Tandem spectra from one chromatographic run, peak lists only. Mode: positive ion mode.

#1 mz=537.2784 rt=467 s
111.0405 ... 75
129.9877 ... 62
177.1087 ... 56
199.0968 ... 56
205.1032 ... 62
226.8691 ... 60
226.9501 ... 59
243.2211 ... 60
251.0488 ... 67
253.2610 ... 52
257.1206 ... 73
300.1737 ... 63
316.1844 ... 63
344.3568 ... 56
366.3426 ... 68
370.2015 ... 70
380.1764 ... 57
382.4694 ... 57
395.2354 ... 70
396.0588 ... 78
466.3861 ... 79
469.2616 ... 54
485.1646 ... 63
493.1050 ... 57
502.1886 ... 56
513.2830 ... 100
532.6248 ... 73
533.7645 ... 56

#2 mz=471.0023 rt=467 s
116.0532 ... 40
117.0528 ... 6
117.9868 ... 3
118.0509 ... 6
119.0441 ... 3
128.1411 ... 16
128.9235 ... 3
129.1463 ... 4
137.8240 ... 4
140.9798 ... 3
157.8738 ... 3
158.9534 ... 3
172.1156 ... 100
172.1591 ... 3
173.1195 ... 20
174.1055 ... 3
175.1199 ... 3
197.9835 ... 3
204.0784 ... 5
208.0712 ... 5
210.0061 ... 4
215.0573 ... 3
234.0414 ... 3
268.0218 ... 4
269.9984 ... 3
285.0277 ... 3
286.0386 ... 11
363.1764 ... 5

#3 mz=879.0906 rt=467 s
116.0526 ... 17
128.1431 ... 3
172.1156 ... 42
173.1194 ... 4
286.0340 ... 5
288.0351 ... 3
471.1046 ... 100
472.1063 ... 21
473.1016 ... 58
474.1026 ... 9
475.0991 ... 5

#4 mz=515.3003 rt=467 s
115.0216 ... 81
116.0585 ... 32
116.8438 ... 26
123.1040 ... 17
133.0713 ... 24
143.0153 ... 100
158.9634 ... 31
161.0378 ... 22
166.9812 ... 25
172.1124 ... 40
173.1188 ... 34
174.1127 ... 24
175.0304 ... 30
182.9001 ... 27
184.8864 ... 22
226.9531 ... 18
232.8646 ... 24
253.9234 ... 25
268.0202 ... 22
292.8128 ... 16
358.3228 ... 23
383.2989 ... 23
447.2919 ... 22
471.1067 ... 20
477.0974 ... 19
478.2675 ... 34
513.3958 ... 17
513.4273 ... 25

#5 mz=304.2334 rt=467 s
111.8977 ... 28
121.0196 ... 34
135.9473 ... 33
175.1305 ... 22
212.2350 ... 100
213.2342 ... 28
214.7743 ... 13
218.0769 ... 55
234.0931 ... 29

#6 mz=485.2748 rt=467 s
98.1108 ... 75
116.0492 ... 93
123.1349 ... 19
132.9864 ... 88
140.1421 ... 44
142.1495 ... 86
159.1102 ... 9
187.1039 ... 81
187.8233 ... 100
203.0902 ... 58
245.2677 ... 75
340.7139 ... 88
343.1538 ... 42
344.1168 ... 82
359.2238 ... 54
385.9882 ... 26
394.4524 ... 56
409.3739 ... 39
431.9778 ... 42
442.2552 ... 54
460.3755 ... 40
483.2596 ... 65
483.3121 ... 42
483.3683 ... 58

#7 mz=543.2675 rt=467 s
100.9560 ... 48
129.9877 ... 25
158.9584 ... 29
193.0527 ... 26
199.1586 ... 40
207.8658 ... 30
231.0762 ... 22
278.1328 ... 39
283.2610 ... 41
302.0974 ... 34
306.9770 ... 27
319.1284 ... 41
334.8287 ... 28
337.2731 ... 30
360.7342 ... 45
465.3251 ... 22
472.5222 ... 21
482.3893 ... 34
490.3115 ... 30
493.7770 ... 35
499.3783 ... 33
509.1477 ... 26
540.3949 ... 100
541.0309 ... 29
541.1513 ... 24
541.2532 ... 36
541.2856 ... 25
541.3536 ... 30

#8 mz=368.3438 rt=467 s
162.1535 ... 57
262.0780 ... 46
266.2052 ... 42
268.2777 ... 34
304.9579 ... 35
308.0938 ... 44
322.7938 ... 35
324.3260 ... 100
339.1764 ... 38
364.4366 ... 57
368.3490 ... 37

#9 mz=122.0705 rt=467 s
106.0664 ... 100
107.0744 ... 66
108.0762 ... 46

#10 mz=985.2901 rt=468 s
116.0519 ... 26
117.0569 ... 6
120.9714 ... 9
128.1447 ... 6
135.0068 ... 6
136.1098 ... 6
157.1320 ... 6
172.1164 ... 28
172.1487 ... 6
216.9234 ... 6
286.0354 ... 7
287.0385 ... 8
304.2250 ... 7
321.1725 ... 6
332.0051 ... 7
362.9261 ... 6
395.1563 ... 6
400.2603 ... 6
471.1027 ... 100
471.3224 ... 7
471.9859 ... 7
472.1113 ... 23
473.1000 ... 43
474.1070 ... 21
475.1128 ... 8
538.3974 ... 6
540.8690 ... 6
651.8665 ... 8

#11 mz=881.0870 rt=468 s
116.0531 ... 20
128.1422 ... 4
172.1149 ... 52
173.1159 ... 6
174.1074 ... 5
217.1083 ... 3
268.0207 ... 4
286.0340 ... 11
288.0302 ... 6
371.1566 ... 4
437.8634 ... 4
471.1038 ... 100
472.1068 ... 32
473.1002 ... 84
474.1023 ... 15
475.1027 ... 19
476.1098 ... 4
538.3992 ... 4

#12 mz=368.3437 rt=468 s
124.9361 ... 72
171.8121 ... 54
181.2031 ... 80
202.9089 ... 88
262.7681 ... 100
271.9609 ... 72
280.7113 ... 46
290.2373 ... 22
321.8185 ... 60
345.2032 ... 68
350.1759 ... 56
366.1486 ... 34

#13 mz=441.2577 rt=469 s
109.0738 ... 51
120.9584 ... 40
153.0624 ... 75
173.1006 ... 80
182.0614 ... 56
184.8892 ... 53
289.0315 ... 58
309.2654 ... 39
309.8782 ... 65
346.1653 ... 49
357.2313 ... 18
371.1505 ... 44
383.3147 ... 40
387.1780 ... 46
422.1854 ... 48
438.2300 ... 100
438.5050 ... 40
439.4766 ... 44

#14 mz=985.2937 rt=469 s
116.0526 ... 16
117.0525 ... 9
129.9872 ... 18
135.0046 ... 10
172.1149 ... 100
173.1138 ... 11
226.9570 ... 9
243.7647 ... 10
252.8832 ... 11
268.0171 ... 12
270.0247 ... 10
277.1680 ... 12
286.0326 ... 15
286.7285 ... 9
358.0367 ... 13
449.9098 ... 9
468.8093 ... 9
471.1078 ... 94
472.1048 ... 52
473.1040 ... 88
474.1018 ... 21
475.3214 ... 9
537.3731 ... 15
538.3842 ... 9
538.4189 ... 10
654.5627 ... 9
683.5955 ... 10
793.9908 ... 9

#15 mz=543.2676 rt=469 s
94.9453 ... 77
136.9447 ... 54
163.1358 ... 46
178.9490 ... 79
180.0770 ... 54
180.9487 ... 49
184.8866 ... 67
204.9523 ... 53
221.0141 ... 86
231.9606 ... 81
245.8323 ... 82
258.1366 ... 60
282.1101 ... 60
311.1617 ... 49
318.2049 ... 60
339.1473 ... 58
371.1543 ... 65
426.4366 ... 58
432.2534 ... 53
435.2105 ... 67
461.1960 ... 74
461.3328 ... 54
527.6030 ... 54
540.2979 ... 89
540.3917 ... 100
540.9572 ... 56
541.3925 ... 51
541.5638 ... 68

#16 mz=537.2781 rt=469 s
150.9959 ... 47
161.0303 ... 47
171.0408 ... 43
178.0078 ... 41
197.9780 ... 41
259.8341 ... 47
293.1093 ... 47
296.0298 ... 41
303.7290 ... 48
308.2652 ... 43
312.3249 ... 41
337.1198 ... 55
352.1899 ... 62
356.3517 ... 71
369.2039 ... 100
369.2397 ... 45
370.1926 ... 54
371.2119 ... 41
388.7813 ... 47
390.1245 ... 54
399.1664 ... 45
415.1081 ... 44
439.9351 ... 44
500.0548 ... 42
514.0387 ... 48
529.9874 ... 41
530.5878 ... 44
534.9012 ... 44

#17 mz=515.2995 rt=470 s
94.9996 ... 18
96.8944 ... 19
105.0018 ... 32
105.0664 ... 17
107.0504 ... 16
115.0208 ... 40
116.0498 ... 14
122.8966 ... 15
133.0278 ... 15
143.0174 ... 100
144.0136 ... 15
145.0122 ... 44
161.0242 ... 15
172.1201 ... 19
173.1372 ... 12
205.1205 ... 15
208.0783 ... 21
226.9532 ... 18
227.1931 ... 15
228.1541 ... 17
303.2644 ... 11
387.2720 ... 22
395.9323 ... 12
445.3118 ... 11
449.6903 ... 12
473.1067 ... 16
512.3729 ... 23
513.4146 ... 18

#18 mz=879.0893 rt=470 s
116.0522 ... 40
118.0532 ... 6
128.1416 ... 10
148.1339 ... 6
158.9619 ... 7
170.9887 ... 5
171.0252 ... 6
172.0861 ... 5
172.1149 ... 42
172.1644 ... 6
173.1181 ... 14
174.1103 ... 13
184.8892 ... 5
226.9514 ... 12
252.8717 ... 11
268.0195 ... 8
283.2713 ... 5
286.0338 ... 8
288.0329 ... 8
437.7718 ... 5
471.1035 ... 100
472.1090 ... 37
473.1029 ... 72
474.1041 ... 20
475.0949 ... 10
507.9497 ... 6
538.3783 ... 5
876.5743 ... 6

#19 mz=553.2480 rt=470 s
111.0426 ... 23
129.9719 ... 25
130.1626 ... 37
137.0588 ... 39
190.8742 ... 19
197.9808 ... 24
199.1587 ... 25
221.0437 ... 27
229.1321 ... 27
283.2646 ... 18
284.8243 ... 25
298.3535 ... 31
311.2987 ... 22
363.0818 ... 22
424.9789 ... 31
433.9368 ... 18
438.2008 ... 22
465.2309 ... 22
472.3192 ... 18
490.3250 ... 20
495.8935 ... 21
506.0138 ... 20
511.3418 ... 27
537.3066 ... 18
539.5602 ... 31
550.3433 ... 20
550.6292 ... 100
551.6329 ... 37

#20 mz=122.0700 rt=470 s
106.0651 ... 23
107.0779 ... 100
120.0844 ... 30

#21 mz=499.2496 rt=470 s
116.0536 ... 80
143.0741 ... 100
158.9653 ... 92
184.8892 ... 92
185.8973 ... 63
197.9780 ... 82
202.8607 ... 24
226.9502 ... 71
238.8922 ... 10
243.1157 ... 69
300.9088 ... 76
364.0836 ... 67
366.0343 ... 29
369.2244 ... 100
391.2220 ... 88
401.2048 ... 90
429.3224 ... 45
459.3174 ... 84
483.3780 ... 37
492.2306 ... 100
496.3367 ... 78
496.8379 ... 84
497.3748 ... 55

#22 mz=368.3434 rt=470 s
141.9148 ... 100
184.8947 ... 65
185.8891 ... 79
202.9174 ... 88
247.0070 ... 92
311.0319 ... 33
324.3160 ... 75
355.8184 ... 58

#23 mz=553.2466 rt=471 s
109.0613 ... 42
135.0000 ... 45
158.1266 ... 59
169.1978 ... 37
196.0562 ... 47
215.0955 ... 36
243.8176 ... 30
265.1447 ... 24
296.3313 ... 42
298.3464 ... 60
299.3332 ... 23
383.2446 ... 44
410.3050 ... 28
415.2258 ... 28
415.3150 ... 25
437.3306 ... 45
437.5179 ... 26
471.3855 ... 37
485.7921 ... 41
490.3427 ... 22
492.3235 ... 31
509.4041 ... 39
518.3448 ... 40
520.3234 ... 39
546.8148 ... 29
550.6306 ... 100
551.3804 ... 28
551.6283 ... 76

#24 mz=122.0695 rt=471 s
106.0658 ... 100
107.0733 ... 57

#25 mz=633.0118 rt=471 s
99.0455 ... 30
114.0661 ... 36
128.9507 ... 37
158.9685 ... 76
203.0620 ... 34
220.1363 ... 30
222.1429 ... 32
226.8753 ... 30
226.9473 ... 33
248.1281 ... 33
252.8781 ... 33
268.9923 ... 38
315.1910 ... 34
325.1906 ... 33
331.1320 ... 32
332.1178 ... 30
385.1873 ... 31
537.3943 ... 67
541.4898 ... 31
571.3826 ... 31
582.0214 ... 31
594.9747 ... 34
598.3875 ... 35
598.9133 ... 34
629.5163 ... 47
630.4204 ... 35
630.6053 ... 39
631.4397 ... 100

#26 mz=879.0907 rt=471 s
104.9054 ... 8
115.8843 ... 8
116.0543 ... 28
116.0729 ... 8
128.1415 ... 8
158.9633 ... 8
172.1151 ... 40
173.0797 ... 8
208.0726 ... 9
210.0726 ... 9
221.9738 ... 9
226.9517 ... 29
227.9558 ... 8
266.2574 ... 8
268.0042 ... 8
268.0335 ... 9
270.0229 ... 11
285.0125 ... 9
286.0345 ... 10
471.1040 ... 100
472.1065 ... 62
473.1011 ... 76
474.1031 ... 20
475.1092 ... 19
476.1115 ... 8
537.3915 ... 23
538.3873 ... 9
683.4811 ... 8

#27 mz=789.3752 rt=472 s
139.1615 ... 15
161.0379 ... 13
205.0907 ... 23
209.1132 ... 14
226.9541 ... 23
233.0777 ... 16
234.0872 ... 14
243.8549 ... 13
249.1072 ... 11
251.0900 ... 22
261.0758 ... 16
262.0814 ... 14
265.9555 ... 12
266.9951 ... 17
279.0848 ... 100
297.0977 ... 15
336.1596 ... 12
391.2615 ... 12
461.3372 ... 20
465.2838 ... 11
537.3943 ... 15
549.3821 ... 12
617.3954 ... 25
677.4107 ... 18
679.4495 ... 17
730.4417 ... 13
730.5347 ... 12
787.5923 ... 16

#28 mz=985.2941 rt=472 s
116.0533 ... 29
129.1489 ... 7
164.9226 ... 10
172.1146 ... 78
173.1147 ... 12
174.1074 ... 8
225.8812 ... 9
263.0956 ... 10
270.0217 ... 13
278.8471 ... 7
288.0275 ... 8
296.0333 ... 8
315.3641 ... 10
320.8657 ... 9
333.1850 ... 8
404.9288 ... 8
430.9092 ... 10
471.1034 ... 100
471.2977 ... 9
472.1038 ... 25
473.1012 ... 59
474.1095 ... 29
475.1017 ... 17
521.4589 ... 8
523.2055 ... 9
537.3962 ... 23
655.1282 ... 8
901.5629 ... 12

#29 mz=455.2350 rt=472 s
202.9685 ... 100
219.0894 ... 72
294.3647 ... 70
371.1797 ... 72
385.1797 ... 46
453.3105 ... 44

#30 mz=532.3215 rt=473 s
104.9095 ... 31
135.0463 ... 40
140.1446 ... 36
143.0161 ... 100
144.0185 ... 28
164.0778 ... 30
167.0509 ... 33
184.8866 ... 27
211.0575 ... 20
213.9994 ... 30
244.8505 ... 28
268.1281 ... 31
342.2553 ... 23
369.2132 ... 26
371.1891 ... 28
403.1702 ... 28
408.7827 ... 22
426.8109 ... 27
446.0641 ... 24
458.9423 ... 58
464.3859 ... 23
470.2715 ... 25
482.3986 ... 38
515.4321 ... 21
529.4011 ... 38
530.3619 ... 32
530.3810 ... 22
530.3965 ... 27

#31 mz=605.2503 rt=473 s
107.9688 ... 17
144.9323 ... 13
184.8947 ... 12
194.9904 ... 12
196.8233 ... 12
204.0957 ... 15
216.0013 ... 13
231.0069 ... 16
255.2256 ... 14
301.1437 ... 14
327.0092 ... 12
371.1469 ... 12
448.1472 ... 16
454.9857 ... 19
475.3390 ... 12
505.3204 ... 15
514.2619 ... 12
527.3062 ... 17
537.3932 ... 100
537.6622 ... 15
538.3955 ... 85
538.4885 ... 14
539.3895 ... 16
557.4397 ... 14
562.3702 ... 18
601.9810 ... 13
602.4059 ... 12
603.4047 ... 34

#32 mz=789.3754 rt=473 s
143.0766 ... 22
187.0781 ... 30
205.0813 ... 20
223.0991 ... 20
233.0732 ... 32
235.0871 ... 24
243.9420 ... 39
245.8012 ... 24
251.0880 ... 22
252.0991 ... 22
268.0336 ... 21
279.0858 ... 100
297.0974 ... 52
300.0602 ... 23
311.9136 ... 31
345.6880 ... 23
353.4200 ... 20
417.3049 ... 26
446.2533 ... 20
505.2731 ... 22
505.3025 ... 27
532.4096 ... 24
537.3936 ... 26
538.3928 ... 29
618.3858 ... 21
711.6436 ... 24
729.5212 ... 25
787.5839 ... 31

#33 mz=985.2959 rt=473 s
116.0520 ... 27
128.1434 ... 13
132.1158 ... 9
172.1157 ... 23
173.1181 ... 17
174.1093 ... 13
215.1802 ... 9
217.1055 ... 9
226.9576 ... 17
244.0943 ... 12
244.9439 ... 10
253.8759 ... 8
268.0238 ... 14
272.8907 ... 8
273.1110 ... 11
273.7593 ... 11
279.0799 ... 8
286.0300 ... 16
288.0325 ... 14
291.9250 ... 12
298.0366 ... 8
471.1033 ... 100
472.0974 ... 54
473.1000 ... 88
474.1039 ... 13
537.3837 ... 11
760.3653 ... 8
874.5961 ... 9

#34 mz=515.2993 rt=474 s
97.0630 ... 4
103.9293 ... 3
104.9978 ... 13
106.9599 ... 4
106.9928 ... 3
110.0675 ... 4
115.0209 ... 10
122.8614 ... 4
133.0289 ... 8
143.0160 ... 100
144.0205 ... 7
145.0121 ... 11
146.0125 ... 4
158.9634 ... 4
161.0234 ... 5
164.9329 ... 3
172.1130 ... 4
184.8851 ... 3
197.8914 ... 3
224.8326 ... 3
237.1637 ... 3
243.9454 ... 4
247.8649 ... 3
252.7611 ... 3
419.9884 ... 4
490.0212 ... 3
498.3698 ... 3

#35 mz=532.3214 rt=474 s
115.0190 ... 53
119.0139 ... 79
139.0723 ... 79
142.1046 ... 56
143.0181 ... 95
147.9960 ... 56
161.0263 ... 68
184.8812 ... 55
187.1042 ... 69
190.8716 ... 53
228.9967 ... 52
284.3007 ... 65
295.2224 ... 74
311.7133 ... 66
331.1611 ... 69
336.0284 ... 85
359.8355 ... 79
402.2741 ... 68
470.0601 ... 63
471.3943 ... 82
479.7054 ... 74
482.3768 ... 56
483.3778 ... 58
483.3925 ... 52
483.4014 ... 71
529.3855 ... 100
529.3960 ... 90
530.4141 ... 66

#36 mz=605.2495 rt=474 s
94.9861 ... 13
136.0542 ... 11
147.0074 ... 12
179.9970 ... 14
180.9970 ... 12
198.9735 ... 12
199.9995 ... 12
266.9919 ... 10
279.2495 ... 12
282.2875 ... 10
285.0159 ... 9
315.9088 ... 14
324.3478 ... 11
347.1697 ... 12
369.0679 ... 9
372.1713 ... 9
431.2341 ... 12
450.5182 ... 9
460.3034 ... 10
495.2558 ... 10
516.3633 ... 9
536.3662 ... 10
537.3885 ... 100
538.3981 ... 75
543.3719 ... 10
575.3716 ... 15
603.4045 ... 16
603.4252 ... 13

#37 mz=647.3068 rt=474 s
105.0706 ... 48
121.0167 ... 100
135.0139 ... 45
137.0094 ... 62
153.0043 ... 63
155.0188 ... 45
173.0081 ... 47
174.1076 ... 76
207.1261 ... 47
216.1388 ... 44
223.0991 ... 54
234.1543 ... 49
242.1177 ... 60
244.1378 ... 45
280.1508 ... 86
302.1357 ... 52
526.3926 ... 46
534.3015 ... 55
535.3127 ... 53
537.3902 ... 86
585.4114 ... 44
589.3640 ... 45
599.8588 ... 45
623.3746 ... 47
643.3687 ... 44
643.4142 ... 51
644.4196 ... 49
645.4728 ... 56

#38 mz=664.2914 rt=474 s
134.9977 ... 54
148.0638 ... 62
150.0976 ... 89
158.9636 ... 55
172.1149 ... 63
182.0910 ... 71
184.0433 ... 62
184.8866 ... 100
184.9326 ... 63
283.2346 ... 68
287.1400 ... 58
311.2888 ... 71
313.2719 ... 63
357.2202 ... 86
391.2144 ... 57
391.2852 ... 57
439.1932 ... 65
488.3705 ... 57
491.2732 ... 57
497.2420 ... 62
527.3702 ... 60
575.4002 ... 75
607.3839 ... 57
641.8905 ... 54
661.4805 ... 91
662.3556 ... 71
662.4837 ... 88
662.6893 ... 83

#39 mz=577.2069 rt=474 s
133.0325 ... 32
156.1110 ... 35
161.1390 ... 26
168.9377 ... 59
180.9300 ... 32
184.8975 ... 37
222.9446 ... 29
224.7968 ... 25
226.9473 ... 26
240.9548 ... 72
241.9657 ... 39
242.9553 ... 85
243.9575 ... 34
258.9336 ... 31
281.2519 ... 27
310.8355 ... 26
328.8545 ... 28
371.1584 ... 36
373.1510 ... 28
373.3471 ... 30
382.7384 ... 26
409.1402 ... 55
411.1455 ... 73
416.7522 ... 33
557.3082 ... 29
574.4318 ... 26
575.2802 ... 23
575.4116 ... 100

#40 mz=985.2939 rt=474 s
109.9736 ... 7
116.0522 ... 20
128.9485 ... 7
172.1160 ... 58
173.1219 ... 9
206.8773 ... 6
213.8277 ... 8
223.0783 ... 6
243.9420 ... 8
268.0196 ... 7
269.8605 ... 8
286.0331 ... 9
288.9707 ... 7
311.9277 ... 7
320.8616 ... 8
335.8058 ... 7
372.4017 ... 7
456.8300 ... 7
470.7919 ... 9
471.1048 ... 93
472.1068 ... 26
473.0204 ... 7
473.1012 ... 100
474.1062 ... 16
480.4424 ... 7
537.3888 ... 13
539.3965 ... 7
709.3625 ... 10

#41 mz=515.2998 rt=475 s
104.9988 ... 7
115.0207 ... 27
116.0251 ... 14
117.0253 ... 8
133.0321 ... 7
134.0329 ... 6
135.0275 ... 7
135.1457 ... 5
143.0159 ... 100
144.0211 ... 14
145.0129 ... 7
155.1030 ... 7
161.0285 ... 6
172.1149 ... 11
174.1260 ... 5
226.9533 ... 6
245.9635 ... 7
329.2263 ... 7
424.3802 ... 5
450.9829 ... 5
473.1076 ... 5
500.3444 ... 5
513.3755 ... 6
513.4099 ... 6

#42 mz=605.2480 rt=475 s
165.9851 ... 18
179.9916 ... 16
184.9732 ... 15
197.0160 ... 20
198.0089 ... 16
198.9735 ... 14
200.9943 ... 15
215.1276 ... 20
215.9893 ... 15
223.1348 ... 15
229.0117 ... 17
249.0852 ... 25
281.0583 ... 21
283.2748 ... 16
297.0513 ... 17
307.1412 ... 17
362.6801 ... 18
403.0528 ... 14
440.9383 ... 16
495.4949 ... 16
536.2832 ... 15
537.3935 ... 100
538.3975 ... 59
541.3788 ... 15
546.3496 ... 15
602.4596 ... 18
603.3879 ... 15
603.4219 ... 15

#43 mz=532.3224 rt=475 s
105.0046 ... 20
109.8880 ... 13
115.0215 ... 20
133.0600 ... 19
143.0159 ... 100
158.9636 ... 18
162.0295 ... 22
163.1079 ... 21
178.9986 ... 19
216.9823 ... 13
225.0027 ... 21
229.0027 ... 18
257.1528 ... 13
275.1243 ... 12
316.1104 ... 13
334.8401 ... 18
421.0005 ... 16
425.8206 ... 19
429.3062 ... 17
443.0135 ... 15
445.3877 ... 19
487.3023 ... 17
508.2505 ... 25
510.1502 ... 19
529.3556 ... 18
529.3954 ... 26
529.4564 ... 13
530.4013 ... 36

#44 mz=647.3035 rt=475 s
121.0110 ... 41
124.9972 ... 37
130.1672 ... 36
145.0833 ... 41
207.1396 ... 52
234.1451 ... 45
238.1577 ... 36
246.1508 ... 45
274.1451 ... 35
302.1392 ... 48
303.9650 ... 37
305.1042 ... 44
335.2043 ... 38
387.2693 ... 34
405.1973 ... 36
422.1733 ... 39
451.4648 ... 37
535.3127 ... 100
535.3510 ... 38
537.3207 ... 42
576.7520 ... 35
587.4211 ... 34
601.4244 ... 34
610.8123 ... 40
643.4242 ... 35
644.4188 ... 64
645.4210 ... 39
645.4973 ... 44

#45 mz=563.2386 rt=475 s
121.0657 ... 29
133.0645 ... 37
135.0856 ... 41
139.0747 ... 31
177.0904 ... 30
179.0672 ... 53
180.0786 ... 41
184.8893 ... 30
187.0524 ... 36
197.0782 ... 100
226.9593 ... 30
252.8687 ... 31
259.1001 ... 34
280.0982 ... 30
282.2825 ... 32
283.2748 ... 32
331.1864 ... 36
337.1420 ... 36
339.0998 ... 31
405.9388 ... 31
451.2170 ... 41
451.2450 ... 40
503.3346 ... 53
518.3325 ... 34
559.9140 ... 30
560.3780 ... 44
561.3419 ... 37
561.3950 ... 62

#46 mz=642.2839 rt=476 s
121.0111 ... 39
130.1567 ... 91
138.0065 ... 47
153.0017 ... 85
164.9610 ... 46
173.0719 ... 41
190.0832 ... 47
205.1234 ... 42
207.0691 ... 40
218.1477 ... 42
228.1362 ... 72
256.1284 ... 48
283.2657 ... 100
312.3180 ... 40
313.3036 ... 38
346.7804 ... 45
391.3106 ... 48
473.1113 ... 43
474.2852 ... 39
534.3032 ... 67
535.3434 ... 69
537.3974 ... 83
560.3992 ... 41
586.3990 ... 52
588.4924 ... 50
598.8697 ... 47
625.5992 ... 40
640.4246 ... 49

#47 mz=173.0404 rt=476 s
128.0632 ... 55
144.0734 ... 35
146.1183 ... 52
147.0942 ... 40
155.0609 ... 13
159.0941 ... 82
160.0973 ... 100

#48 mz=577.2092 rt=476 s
146.9567 ... 38
147.1135 ... 45
158.9636 ... 69
168.9394 ... 59
169.1331 ... 39
170.9359 ... 48
182.2280 ... 52
196.9462 ... 41
222.9446 ... 51
240.9579 ... 64
241.9535 ... 52
242.9592 ... 75
295.3148 ... 38
296.2937 ... 39
370.2311 ... 38
374.2859 ... 41
409.1437 ... 63
411.1417 ... 83
412.1616 ... 56
413.1602 ... 44
463.2964 ... 49
464.2915 ... 51
478.7991 ... 64
540.3467 ... 40
547.8392 ... 44
574.6891 ... 43
575.3791 ... 83
575.4255 ... 100

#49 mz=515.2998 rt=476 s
106.9932 ... 4
114.9607 ... 4
115.0208 ... 29
117.0140 ... 4
119.0158 ... 5
120.0213 ... 6
121.0767 ... 3
129.1452 ... 5
133.0317 ... 16
134.0365 ... 5
143.0159 ... 100
144.0202 ... 4
145.0086 ... 5
161.0272 ... 4
182.8842 ... 4
240.2879 ... 4
241.0412 ... 4
269.1426 ... 6
280.1616 ... 5
329.2155 ... 4
347.1698 ... 4
403.2847 ... 4
456.1285 ... 4
513.4055 ... 5

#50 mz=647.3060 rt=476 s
117.0743 ... 35
119.0790 ... 41
137.0123 ... 45
138.0018 ... 36
174.1366 ... 37
193.0527 ... 35
207.1350 ... 41
215.1014 ... 46
233.1170 ... 39
274.1537 ... 48
327.2289 ... 45
392.2952 ... 41
417.2115 ... 39
472.2647 ... 36
528.3323 ... 48
535.3102 ... 100
536.3221 ... 50
537.3869 ... 69
538.3898 ... 36
539.3803 ... 36
562.4317 ... 37
584.3896 ... 52
586.3968 ... 45
643.4142 ... 41
644.4052 ... 41
644.9296 ... 42
645.4233 ... 61
645.4854 ... 43

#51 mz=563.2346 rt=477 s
121.0854 ... 47
175.1254 ... 29
179.0736 ... 70
184.8867 ... 34
197.0816 ... 82
198.0831 ... 29
215.1861 ... 30
223.1289 ... 36
260.9872 ... 29
283.2815 ... 33
296.3349 ... 32
300.9090 ... 33
391.1751 ... 29
391.2075 ... 47
391.2538 ... 31
392.2110 ... 78
401.3048 ... 29
448.2610 ... 33
451.2388 ... 47
457.3662 ... 36
487.3332 ... 33
498.2766 ... 29
501.3912 ... 35
506.3437 ... 29
537.4269 ... 46
560.3887 ... 100
561.2288 ... 37
561.3907 ... 74

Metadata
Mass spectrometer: maXis
Preparation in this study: Compounds diluted from 10 mM DMSO stock into methanol to 10 µM; Kinetex C18 column, 7 min water-acetonitrile gradient with 0.1% formic acid, Bruker maXis qTOF, positive ESI, data-dependent MS/MS.
Extract: methanol
Method: Bruker maXis qTOF, C18, positive ESI, data-dependent MS/MS
Material: 5-(3-Furan-2-yl-acryloyl)-2,2-dimethyl-4,6-dioxo-cyclohexanecarboxylic acid methyl ester
Run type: standard
Study: Pretwick Phytochemical Library (NIH)
MassIVE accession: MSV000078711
